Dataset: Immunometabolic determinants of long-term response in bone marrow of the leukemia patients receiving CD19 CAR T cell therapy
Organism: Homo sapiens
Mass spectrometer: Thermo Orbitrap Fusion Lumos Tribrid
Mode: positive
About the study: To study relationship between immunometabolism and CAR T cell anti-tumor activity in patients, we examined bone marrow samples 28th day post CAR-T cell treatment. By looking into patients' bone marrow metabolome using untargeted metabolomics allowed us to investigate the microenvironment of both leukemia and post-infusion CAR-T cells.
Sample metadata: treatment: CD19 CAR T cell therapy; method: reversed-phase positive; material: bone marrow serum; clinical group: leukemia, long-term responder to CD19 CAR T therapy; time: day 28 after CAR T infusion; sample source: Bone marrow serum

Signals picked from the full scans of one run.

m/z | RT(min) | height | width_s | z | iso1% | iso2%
337.1669 | 10.42 | 8.0e5 | 35 | - | - | -
463.3419 | 10.42 | 7.4e5 | 13 | - | - | -
626.2961 | 10.42 | 7.4e5 | 12 | - | - | -
693.9286 | 10.42 | 7.0e5 | 4 | - | - | -
703.5081 | 10.43 | 2.3e6 | 7 | 2 | 80 | -
608.4479 | 10.43 | 2.1e6 | 7 | 2 | 74 | -
681.9295 | 10.43 | 1.4e6 | 5 | - | - | -
730.5939 | 10.43 | 1.0e6 | 23 | - | - | -
228.2324 | 10.44 | 4.8e6 | 3 | 1 | 18 | -
438.2980 | 10.44 | 4.0e6 | 3 | 1 | 30 | -
521.4201 | 10.44 | 1.9e6 | 2 | - | - | -
627.2950 | 10.44 | 1.5e6 | 14 | 1 | 48 | -
650.7963 | 10.44 | 1.3e6 | 5 | - | - | -
779.5396 | 10.44 | 1.1e6 | 15 | - | - | -
587.0884 | 10.44 | 1.1e6 | 6 | 3 | 80 | -
713.4892 | 10.44 | 1.0e6 | 5 | - | - | -
762.8673 | 10.44 | 8.1e5 | 7 | - | - | -
730.5039 | 10.44 | 7.6e5 | 10 | - | - | -
713.8353 | 10.44 | 7.4e5 | 10 | 3 | 176 | -
494.2132 | 10.44 | 6.9e5 | 14 | - | - | -
178.2899 | 10.45 | 3.7e6 | 9 | - | - | -
113.0167 | 10.45 | 2.9e6 | 35 | - | - | -
681.4946 | 10.45 | 1.8e6 | 8 | - | - | -
777.0569 | 10.45 | 1.2e6 | 5 | - | - | -
208.0154 | 10.45 | 1.1e6 | 32 | - | - | -
823.5306 | 10.45 | 9.4e5 | 16 | - | - | -
552.8311 | 10.45 | 8.7e5 | 8 | - | - | -
699.1591 | 10.45 | 7.7e5 | 9 | 3 | 136 | -
102.5085 | 10.45 | 7.1e5 | 38 | - | - | -
299.2584 | 10.46 | 9.9e5 | 3 | - | - | -
538.4832 | 10.46 | 7.8e5 | 2 | - | - | -
117.9697 | 10.46 | 7.6e5 | 65 | - | - | -
479.3330 | 10.47 | 8.9e5 | 50 | - | - | -
101.5087 | 10.47 | 2.1e6 | 4 | - | - | -
165.9909 | 10.47 | 1.3e6 | 51 | - | - | -
636.1201 | 10.47 | 1.2e6 | 5 | - | - | -
777.5395 | 10.47 | 8.5e5 | 9 | - | - | -
572.4135 | 10.47 | 7.7e5 | 9 | - | - | -
684.4809 | 10.48 | 1.0e6 | 6 | 3 | 83 | -
762.5313 | 10.48 | 8.2e5 | 9 | - | - | -
813.6843 | 10.48 | 8.1e5 | 56 | - | - | -
669.9296 | 10.48 | 7.9e5 | 14 | - | - | -
785.5856 | 10.49 | 6.1e6 | 84 | - | - | -
754.5397 | 10.49 | 1.8e6 | 11 | 2 | 73 | -
513.3875 | 10.49 | 1.6e6 | 5 | 2 | 42 | -
675.5433 | 10.49 | 1.4e6 | 104 | - | - | -
644.4945 | 10.49 | 1.1e6 | 3 | - | - | -
673.5280 | 10.49 | 9.3e5 | 23 | - | - | -
293.8855 | 10.49 | 9.1e5 | 22 | - | - | -
862.6453 | 10.49 | 7.9e5 | 6 | - | - | -
849.6004 | 10.49 | 7.1e5 | 5 | - | - | -
681.9961 | 10.50 | 1.8e6 | 6 | - | - | -
744.5537 | 10.50 | 1.7e6 | 68 | - | - | -
733.1824 | 10.50 | 1.0e6 | 5 | - | - | -
650.4618 | 10.50 | 9.6e5 | 9 | - | - | -
465.3572 | 10.50 | 8.6e5 | 10 | - | - | -
635.7862 | 10.50 | 7.4e5 | 6 | - | - | -
688.5208 | 10.50 | 7.3e5 | 3 | - | - | -
748.1922 | 10.50 | 7.3e5 | 9 | - | - | -
178.2894 | 10.51 | 4.1e6 | 3 | - | - | -
108.5175 | 10.51 | 1.4e6 | 72 | - | - | -
334.9120 | 10.51 | 1.2e6 | 32 | - | - | -
114.0165 | 10.51 | 8.8e5 | 52 | - | - | -
697.2370 | 10.51 | 8.2e5 | 5 | - | - | -
621.1107 | 10.51 | 8.0e5 | 6 | - | - | -
586.4342 | 10.52 | 1.7e6 | 7 | 2 | 80 | -
792.5895 | 10.52 | 1.0e6 | 5 | - | - | -
132.5312 | 10.52 | 7.4e5 | 46 | - | - | -
141.9936 | 10.53 | 2.2e6 | 47 | - | - | -
600.4687 | 10.53 | 1.5e6 | 5 | - | - | -
112.5196 | 10.53 | 1.4e6 | 16 | - | - | -
510.3386 | 10.53 | 9.8e5 | 17 | - | - | -
462.2698 | 10.53 | 7.3e5 | 5 | - | - | -
228.2324 | 10.54 | 4.7e6 | 3 | 1 | 14 | -
513.4187 | 10.54 | 7.4e5 | 3 | - | - | -
744.5162 | 10.54 | 6.8e5 | 11 | 1 | 76 | -
221.1168 | 10.55 | 6.1e6 | 3 | - | - | -
571.3711 | 10.55 | 2.9e6 | 3 | 2 | 82 | -
442.2719 | 10.55 | 2.3e6 | 3 | 2 | 78 | -
659.4821 | 10.55 | 2.1e6 | 6 | 2 | 51 | -
211.2057 | 10.55 | 1.3e6 | 2 | - | - | -
583.3716 | 10.55 | 9.8e5 | 3 | 2 | 78 | -
558.8703 | 10.55 | 9.8e5 | 3 | - | - | -
582.8718 | 10.55 | 8.2e5 | 4 | - | - | -
827.5894 | 10.55 | 7.8e5 | 4 | - | - | -
190.9988 | 10.56 | 5.5e6 | 3 | - | - | -
221.6159 | 10.56 | 3.9e6 | 3 | - | - | -
559.3702 | 10.56 | 2.2e6 | 3 | 2 | 94 | -
190.0010 | 10.56 | 2.0e6 | 2 | - | - | -
222.1146 | 10.56 | 1.9e6 | 3 | 2 | 33 | -
570.8704 | 10.56 | 1.8e6 | 3 | - | - | -
540.5347 | 10.56 | 1.8e6 | 3 | - | - | -
285.2425 | 10.56 | 1.6e6 | 3 | - | - | -
733.5140 | 10.56 | 1.1e6 | 7 | - | - | -
564.4209 | 10.56 | 9.6e5 | 7 | - | - | -
722.4970 | 10.56 | 8.9e5 | 7 | 2 | 88 | -
669.8094 | 10.56 | 7.1e5 | 10 | 3 | 123 | -
718.5057 | 10.57 | 9.6e5 | 8 | 3 | 72 | -
771.5294 | 10.57 | 6.9e5 | 8 | - | - | -
178.2874 | 10.58 | 3.3e6 | 2 | - | - | -
122.0964 | 10.58 | 2.6e6 | 47 | - | - | -
424.3634 | 10.58 | 1.3e6 | 5 | - | - | -
732.5251 | 10.58 | 1.1e6 | 6 | 2 | 74 | -
811.5993 | 10.58 | 7.5e5 | 6 | - | - | -
637.4685 | 10.60 | 1.5e6 | 7 | 2 | 84 | -
508.3397 | 10.60 | 1.3e6 | 10 | - | - | -
644.4947 | 10.60 | 1.2e6 | 2 | - | - | -
655.1329 | 10.60 | 1.0e6 | 7 | 3 | 62 | -
350.2900 | 10.60 | 9.3e5 | 10 | - | - | -
521.4196 | 10.60 | 9.1e5 | 3 | - | - | -
767.2038 | 10.60 | 8.2e5 | 5 | - | - | -
564.9226 | 10.60 | 7.7e5 | 5 | - | - | -
800.0334 | 10.60 | 7.5e5 | 13 | - | - | -
752.5253 | 10.60 | 7.2e5 | 12 | - | - | -
885.4929 | 10.61 | 1.6e6 | 60 | 1 | 60 | -
464.3135 | 10.61 | 1.2e6 | 4 | - | - | -
710.5161 | 10.61 | 1.2e6 | 5 | 2 | 90 | -
600.4683 | 10.62 | 1.8e6 | 2 | - | - | -
333.9142 | 10.62 | 6.9e5 | 30 | - | - | -
144.9568 | 10.63 | 6.6e6 | 38 | - | - | -
115.9640 | 10.63 | 3.1e6 | 6 | - | - | -
556.4419 | 10.63 | 2.9e6 | 2 | - | - | -
101.5087 | 10.63 | 2.3e6 | 49 | - | - | -
542.4073 | 10.63 | 1.1e6 | 7 | - | - | -
748.5162 | 10.63 | 9.1e5 | 5 | - | - | -
812.5365 | 10.63 | 8.2e5 | 11 | - | - | -
716.4922 | 10.63 | 7.6e5 | 4 | - | - | -
178.2881 | 10.63 | 4.3e6 | 3 | - | - | -
123.0804 | 10.63 | 3.5e6 | 5 | - | - | -
509.3351 | 10.63 | 3.1e6 | 21 | - | - | -
512.4156 | 10.63 | 2.5e6 | 3 | - | - | -
285.9090 | 10.63 | 1.2e6 | 56 | - | - | -
394.3162 | 10.63 | 9.9e5 | 8 | - | - | -
292.8877 | 10.63 | 9.7e5 | 7 | - | - | -
501.3944 | 10.63 | 8.2e5 | 4 | - | - | -
784.0649 | 10.63 | 7.9e5 | 5 | - | - | -
770.5688 | 10.63 | 7.4e5 | 13 | - | - | -
709.4859 | 10.63 | 7.1e5 | 4 | - | - | -
615.4557 | 10.64 | 1.3e6 | 6 | 2 | 64 | -
704.1662 | 10.64 | 1.1e6 | 3 | - | - | -
861.4928 | 10.64 | 9.7e5 | 53 | 1 | 69 | -
884.4926 | 10.64 | 8.6e5 | 24 | - | - | -
767.5394 | 10.64 | 7.5e5 | 7 | - | - | -
749.5063 | 10.64 | 7.4e5 | 7 | - | - | -
401.7640 | 10.64 | 7.3e5 | 14 | - | - | -
178.2907 | 10.65 | 2.2e6 | 3 | - | - | -
468.3894 | 10.65 | 1.6e6 | 3 | - | - | -
752.8642 | 10.65 | 9.4e5 | 10 | - | - | -
190.9987 | 10.65 | 7.0e5 | 3 | - | - | -
763.5248 | 10.66 | 8.0e5 | 3 | - | - | -
834.5978 | 10.67 | 1.6e6 | 32 | - | - | -
380.3369 | 10.67 | 1.2e6 | 4 | - | - | -
689.4888 | 10.67 | 1.1e6 | 7 | - | - | -
363.3105 | 10.67 | 1.1e6 | 3 | - | - | -
770.5280 | 10.67 | 9.2e5 | 12 | - | - | -
767.5777 | 10.67 | 8.5e5 | 11 | - | - | -
319.2844 | 10.68 | 3.2e6 | 3 | - | - | -
336.3110 | 10.68 | 2.6e6 | 3 | - | - | -
364.3423 | 10.68 | 1.8e6 | 2 | - | - | -
463.1308 | 10.68 | 1.5e6 | 3 | - | - | -
371.1011 | 10.68 | 1.3e6 | 3 | - | - | -
341.2664 | 10.68 | 1.2e6 | 3 | - | - | -
223.0639 | 10.68 | 1.0e6 | 3 | - | - | -
297.0829 | 10.68 | 9.9e5 | 2 | - | - | -
674.4809 | 10.68 | 8.9e5 | 5 | - | - | -
738.1893 | 10.68 | 7.5e5 | 10 | - | - | -
144.9821 | 10.69 | 6.4e6 | 5 | - | - | -
570.3559 | 10.69 | 1.2e6 | 8 | - | - | -
723.1787 | 10.69 | 7.6e5 | 6 | - | - | -
336.1498 | 10.70 | 4.0e6 | 3 | - | - | -
337.1473 | 10.70 | 2.2e6 | 3 | - | - | -
688.5019 | 10.70 | 1.0e6 | 7 | 2 | 92 | -
449.3625 | 10.70 | 8.3e5 | 6 | - | - | -
367.1731 | 10.70 | 7.7e5 | 4 | - | - | -
835.6016 | 10.70 | 7.4e5 | 7 | - | - | -
526.1044 | 10.70 | 7.3e5 | 2 | - | - | -
711.9915 | 10.70 | 7.0e5 | 3 | - | - | -
155.1067 | 10.70 | 6.8e5 | 18 | - | - | -
736.5072 | 10.71 | 9.8e5 | 13 | - | - | -
123.0804 | 10.72 | 4.8e6 | 8 | - | - | -
100.9670 | 10.72 | 1.4e6 | 64 | - | - | -
228.2324 | 10.72 | 1.3e6 | 4 | - | - | -
812.0323 | 10.72 | 1.1e6 | 29 | - | - | -
799.0285 | 10.73 | 1.3e6 | 21 | - | - | -
779.5379 | 10.73 | 7.8e5 | 7 | - | - | -
141.9936 | 10.74 | 2.5e6 | 15 | - | - | -
762.5903 | 10.74 | 1.2e6 | 60 | - | - | -
702.5347 | 10.74 | 9.2e5 | 7 | 1 | 66 | -
550.3866 | 10.74 | 8.5e5 | 17 | - | - | -
746.5619 | 10.74 | 7.8e5 | 9 | - | - | -
268.2455 | 10.76 | 3.1e6 | 25 | - | - | -
719.2986 | 10.76 | 8.3e5 | 5 | - | - | -
658.5102 | 10.77 | 1.9e6 | 6 | 1 | 43 | -
352.3210 | 10.77 | 1.4e6 | 5 | - | - | -
763.0266 | 10.77 | 9.8e5 | 3 | 2 | 108 | -
419.7485 | 10.77 | 7.0e5 | 6 | - | - | -
743.5112 | 10.77 | 6.9e5 | 4 | - | - | -
206.6046 | 10.78 | 4.2e6 | 2 | - | - | -
263.2370 | 10.78 | 4.1e6 | 3 | - | - | -
383.7439 | 10.78 | 3.8e6 | 2 | 2 | 53 | -
614.4838 | 10.78 | 3.6e6 | 5 | - | - | -
190.9987 | 10.78 | 2.4e6 | 3 | - | - | -
412.2025 | 10.78 | 2.1e6 | 2 | - | - | -
411.2028 | 10.78 | 1.8e6 | 3 | - | - | -
585.3863 | 10.78 | 9.8e5 | 3 | - | - | -
774.5295 | 10.78 | 7.6e5 | 11 | - | - | -
206.1056 | 10.79 | 4.2e6 | 3 | - | - | -
596.8864 | 10.79 | 1.8e6 | 2 | 2 | 115 | -
226.6191 | 10.79 | 1.6e6 | 2 | - | - | -
790.5718 | 10.79 | 9.7e5 | 11 | - | - | -
337.2738 | 10.79 | 9.2e5 | 3 | - | - | -
300.2899 | 10.79 | 8.4e5 | 2 | - | - | -
717.5236 | 10.79 | 7.7e5 | 7 | - | - | -
826.5612 | 10.80 | 7.5e5 | 7 | - | - | -
473.3627 | 10.80 | 7.0e5 | 13 | - | - | -
526.4313 | 10.81 | 5.0e6 | 5 | 1 | 33 | -
570.4576 | 10.81 | 3.4e6 | 5 | 1 | 38 | -
386.1654 | 10.81 | 3.4e6 | 2 | - | - | -
385.1674 | 10.81 | 2.3e6 | 2 | - | - | -
739.7125 | 10.81 | 1.3e6 | 5 | - | - | -
748.5179 | 10.81 | 1.3e6 | 13 | - | - | -
824.0341 | 10.81 | 7.0e5 | 6 | - | - | -
482.4051 | 10.82 | 4.3e6 | 6 | - | - | -
615.4875 | 10.82 | 1.1e6 | 5 | - | - | -
675.4646 | 10.82 | 7.8e5 | 6 | - | - | -
704.4903 | 10.82 | 7.7e5 | 9 | - | - | -
239.1489 | 10.82 | 7.2e5 | 9 | - | - | -
144.9568 | 10.83 | 6.6e6 | 9 | - | - | -
654.3320 | 10.83 | 4.9e6 | 2 | - | - | -
355.2828 | 10.83 | 8.7e5 | 10 | - | - | -
267.1590 | 10.83 | 8.6e5 | 30 | - | - | -
438.3790 | 10.84 | 3.8e6 | 5 | 1 | 28 | -
753.5177 | 10.84 | 1.0e6 | 7 | - | - | -
379.3207 | 10.84 | 1.0e6 | 9 | - | - | -
710.2937 | 10.84 | 7.1e5 | 5 | - | - | -
178.2885 | 10.85 | 4.4e6 | 3 | - | - | -
367.1890 | 10.85 | 2.6e6 | 3 | - | - | -
369.1856 | 10.85 | 1.2e6 | 3 | - | - | -
752.5587 | 10.85 | 8.3e5 | 24 | - | - | -
112.5196 | 10.85 | 9.7e5 | 9 | - | - | -
350.2174 | 10.85 | 7.3e5 | 5 | - | - | -
483.4083 | 10.86 | 1.4e6 | 5 | - | - | -
443.3343 | 10.86 | 1.1e6 | 6 | - | - | -
466.4104 | 10.86 | 7.8e5 | 6 | - | - | -
823.5298 | 10.86 | 7.1e5 | 3 | - | - | -
713.4958 | 10.86 | 7.0e5 | 5 | - | - | -
824.5688 | 10.86 | 6.8e5 | 3 | - | - | -
427.3030 | 10.87 | 2.7e6 | 3 | - | - | -
394.3527 | 10.87 | 2.4e6 | 6 | - | - | -
350.3265 | 10.87 | 1.6e6 | 13 | - | - | -
387.3107 | 10.87 | 1.2e6 | 2 | - | - | -
777.5379 | 10.87 | 1.2e6 | 8 | - | - | -
378.3577 | 10.87 | 9.4e5 | 5 | - | - | -
292.8881 | 10.87 | 9.1e5 | 4 | - | - | -
566.5701 | 10.87 | 8.6e5 | 17 | - | - | -
444.2592 | 10.87 | 7.2e5 | 4 | - | - | -
377.3261 | 10.87 | 6.9e5 | 10 | - | - | -
326.3056 | 10.88 | 1.0e6 | 3 | - | - | -
422.3843 | 10.88 | 1.0e6 | 10 | - | - | -
692.4803 | 10.88 | 9.6e5 | 5 | - | - | -
333.3000 | 10.89 | 8.5e5 | 9 | - | - | -
501.1072 | 10.90 | 7.2e5 | 3 | - | - | -
123.0804 | 10.91 | 5.5e6 | 8 | - | - | -
896.4632 | 10.91 | 2.2e6 | 2 | - | - | -
467.3730 | 10.91 | 1.7e6 | 5 | - | - | -
765.5272 | 10.91 | 1.4e6 | 10 | - | - | -
186.9864 | 10.91 | 9.1e5 | 21 | - | - | -
488.2853 | 10.91 | 7.3e5 | 11 | - | - | -
493.3884 | 10.91 | 7.2e5 | 13 | - | - | -
741.0129 | 10.91 | 7.2e5 | 6 | - | - | -
805.5541 | 10.92 | 6.2e6 | 3 | - | - | -
352.1782 | 10.92 | 5.2e6 | 3 | - | - | -
518.3221 | 10.92 | 3.5e6 | 3 | - | - | -
828.5515 | 10.92 | 3.3e6 | 3 | 1 | 60 | -
361.1671 | 10.92 | 2.7e6 | 2 | - | - | -
535.3980 | 10.92 | 2.7e6 | 3 | - | - | -
362.1658 | 10.92 | 2.3e6 | 2 | - | - | -
354.1737 | 10.92 | 2.1e6 | 3 | - | - | -
778.5354 | 10.92 | 2.0e6 | 3 | - | - | -
302.1964 | 10.92 | 1.6e6 | 18 | - | - | -
788.6079 | 10.92 | 1.4e6 | 13 | - | - | -
353.1767 | 10.92 | 1.1e6 | 2 | - | - | -
696.4756 | 10.92 | 9.8e5 | 5 | - | - | -
773.0316 | 10.92 | 9.3e5 | 6 | - | - | -
787.0315 | 10.92 | 8.4e5 | 3 | - | - | -
754.5376 | 10.92 | 8.2e5 | 11 | - | - | -
768.5547 | 10.92 | 8.0e5 | 13 | - | - | -
502.1053 | 10.92 | 7.9e5 | 5 | - | - | -
501.3940 | 10.92 | 7.1e5 | 13 | - | - | -
520.4083 | 10.92 | 6.8e5 | 5 | - | - | -
193.1224 | 10.92 | 6.8e5 | 6 | - | - | -
724.5042 | 10.93 | 1.4e6 | 6 | 1 | 73 | 53
679.4485 | 10.93 | 1.3e6 | 7 | - | - | -
492.2807 | 10.93 | 8.9e5 | 4 | - | - | -
800.0347 | 10.93 | 8.7e5 | 7 | - | - | -
815.5592 | 10.93 | 8.1e5 | 7 | - | - | -
739.5100 | 10.93 | 7.8e5 | 4 | - | - | -
697.4804 | 10.93 | 7.2e5 | 8 | - | - | -
250.1439 | 10.93 | 7.0e5 | 15 | - | - | -
116.9719 | 10.94 | 8.3e5 | 14 | - | - | -
458.2747 | 10.94 | 7.1e5 | 20 | - | - | -
742.3169 | 10.94 | 6.9e5 | 5 | - | - | -
565.5667 | 10.95 | 2.3e6 | 16 | - | - | -
112.5195 | 10.95 | 1.3e6 | 8 | - | - | -
809.7590 | 10.95 | 9.3e5 | 7 | - | - | -
534.3276 | 10.95 | 7.6e5 | 7 | - | - | -
122.0964 | 10.96 | 4.1e6 | 22 | - | - | -
381.3364 | 10.96 | 2.6e6 | 3 | - | - | -
426.3946 | 10.96 | 2.0e6 | 3 | - | - | -
360.2382 | 10.96 | 1.4e6 | 15 | - | - | -
453.3187 | 10.97 | 3.5e6 | 4 | 1 | 37 | -
733.5099 | 10.97 | 1.7e6 | 8 | - | - | -
413.3264 | 10.97 | 1.5e6 | 3 | - | - | -
771.5316 | 10.98 | 1.1e6 | 5 | - | - | -
316.1755 | 10.98 | 8.0e5 | 27 | - | - | -
586.8909 | 10.98 | 7.5e5 | 3 | - | - | -
190.9988 | 10.99 | 6.5e6 | 3 | - | - | -
585.3868 | 10.99 | 3.3e6 | 4 | 2 | 92 | -
244.1376 | 10.99 | 1.7e6 | 2 | - | - | -
584.8865 | 10.99 | 1.7e6 | 4 | - | - | -
215.1179 | 10.99 | 1.6e6 | 2 | - | - | -
572.8860 | 10.99 | 1.4e6 | 3 | - | - | -
224.1234 | 10.99 | 1.3e6 | 2 | - | - | -
838.5756 | 10.99 | 1.1e6 | 7 | - | - | -
445.1778 | 10.99 | 1.0e6 | 26 | - | - | -
575.4667 | 10.99 | 8.5e5 | 10 | - | - | -
596.8869 | 10.99 | 8.4e5 | 2 | 2 | 117 | -
214.6189 | 10.99 | 7.6e5 | 3 | - | - | -
359.2442 | 11.00 | 3.7e6 | 3 | - | - | -
463.3399 | 11.00 | 1.1e6 | 8 | - | - | -
774.5337 | 11.00 | 9.7e5 | 4 | - | - | -
437.2148 | 11.00 | 9.5e5 | 16 | - | - | -
511.2514 | 11.00 | 8.4e5 | 11 | - | - | -
425.1783 | 11.00 | 7.0e5 | 8 | - | - | -
339.1789 | 11.00 | 6.9e5 | 21 | - | - | -
434.2385 | 11.01 | 8.7e5 | 13 | - | - | -
772.5325 | 11.01 | 7.2e5 | 5 | - | - | -
178.2874 | 11.02 | 4.6e6 | 5 | - | - | -
425.2151 | 11.02 | 1.6e6 | 5 | - | - | -
101.0116 | 11.02 | 1.1e6 | 45 | - | - | -
383.1678 | 11.02 | 1.1e6 | 8 | - | - | -
392.2280 | 11.02 | 1.0e6 | 19 | - | - | -
365.1939 | 11.02 | 9.7e5 | 9 | - | - | -
393.1888 | 11.02 | 9.2e5 | 5 | - | - | -
316.2120 | 11.02 | 8.9e5 | 22 | - | - | -
355.1737 | 11.02 | 8.8e5 | 17 | - | - | -
397.2206 | 11.02 | 8.4e5 | 8 | - | - | -
341.1953 | 11.02 | 7.9e5 | 16 | - | - | -
400.2332 | 11.02 | 7.6e5 | 5 | - | - | -
444.2957 | 11.02 | 7.4e5 | 23 | - | - | -
353.1942 | 11.02 | 7.1e5 | 15 | - | - | -
451.1942 | 11.02 | 6.9e5 | 5 | - | - | -
830.5662 | 11.03 | 4.6e6 | 3 | 1 | 56 | -
338.1657 | 11.03 | 4.5e6 | 3 | - | - | -
770.3678 | 11.03 | 3.5e6 | 2 | - | - | -
561.4126 | 11.03 | 3.4e6 | 4 | 1 | 34 | -
587.5487 | 11.03 | 3.3e6 | 4 | 1 | 43 | -
802.5359 | 11.03 | 3.2e6 | 2 | 1 | 47 | -
318.1913 | 11.03 | 3.2e6 | 13 | - | - | -
778.5358 | 11.03 | 3.1e6 | 3 | 1 | 30 | -
535.3975 | 11.03 | 2.8e6 | 5 | - | - | -
721.3301 | 11.03 | 2.7e6 | 2 | - | - | -
731.5006 | 11.03 | 2.7e6 | 3 | 1 | 41 | -
141.9936 | 11.03 | 2.6e6 | 15 | - | - | -
451.3031 | 11.03 | 2.4e6 | 3 | - | - | -
353.1571 | 11.03 | 2.3e6 | 9 | - | - | -
404.2645 | 11.03 | 2.2e6 | 18 | - | - | -
559.3969 | 11.03 | 2.2e6 | 4 | - | - | -
381.1884 | 11.03 | 2.2e6 | 8 | - | - | -
332.2068 | 11.03 | 2.1e6 | 18 | - | - | -
517.3871 | 11.03 | 2.0e6 | 3 | - | - | -
379.1917 | 11.03 | 1.9e6 | 3 | - | - | -
367.1728 | 11.03 | 1.9e6 | 14 | - | - | -
420.2596 | 11.03 | 1.8e6 | 4 | - | - | -
162.9674 | 11.03 | 1.7e6 | 5 | - | - | -
477.3551 | 11.03 | 1.6e6 | 3 | - | - | -
439.2305 | 11.03 | 1.6e6 | 15 | - | - | -
752.5192 | 11.03 | 1.5e6 | 2 | - | - | -
533.3817 | 11.03 | 1.5e6 | 7 | - | - | -
541.3867 | 11.03 | 1.4e6 | 5 | - | - | -
421.2201 | 11.03 | 1.3e6 | 4 | - | - | -
489.3554 | 11.03 | 1.3e6 | 7 | - | - | -
481.2411 | 11.03 | 1.3e6 | 5 | - | - | -
497.2729 | 11.03 | 1.1e6 | 8 | - | - | -
453.2096 | 11.03 | 1.1e6 | 8 | - | - | -
467.2256 | 11.03 | 1.1e6 | 6 | - | - | -
369.1888 | 11.03 | 1.1e6 | 8 | - | - | -
467.2616 | 11.03 | 1.1e6 | 9 | - | - | -
423.1994 | 11.03 | 1.1e6 | 7 | - | - | -
395.1678 | 11.03 | 1.1e6 | 9 | - | - | -
754.5371 | 11.03 | 1.0e6 | 6 | - | - | -
449.3629 | 11.03 | 9.8e5 | 13 | - | - | -
453.2463 | 11.03 | 9.7e5 | 9 | - | - | -
183.1017 | 11.03 | 9.5e5 | 20 | - | - | -
390.2125 | 11.03 | 9.3e5 | 11 | - | - | -
483.2567 | 11.03 | 9.1e5 | 17 | - | - | -
478.3011 | 11.03 | 8.8e5 | 18 | - | - | -
557.3817 | 11.03 | 8.8e5 | 4 | - | - | -
460.2036 | 11.03 | 8.7e5 | 33 | - | - | -
381.1520 | 11.03 | 8.7e5 | 4 | - | - | -
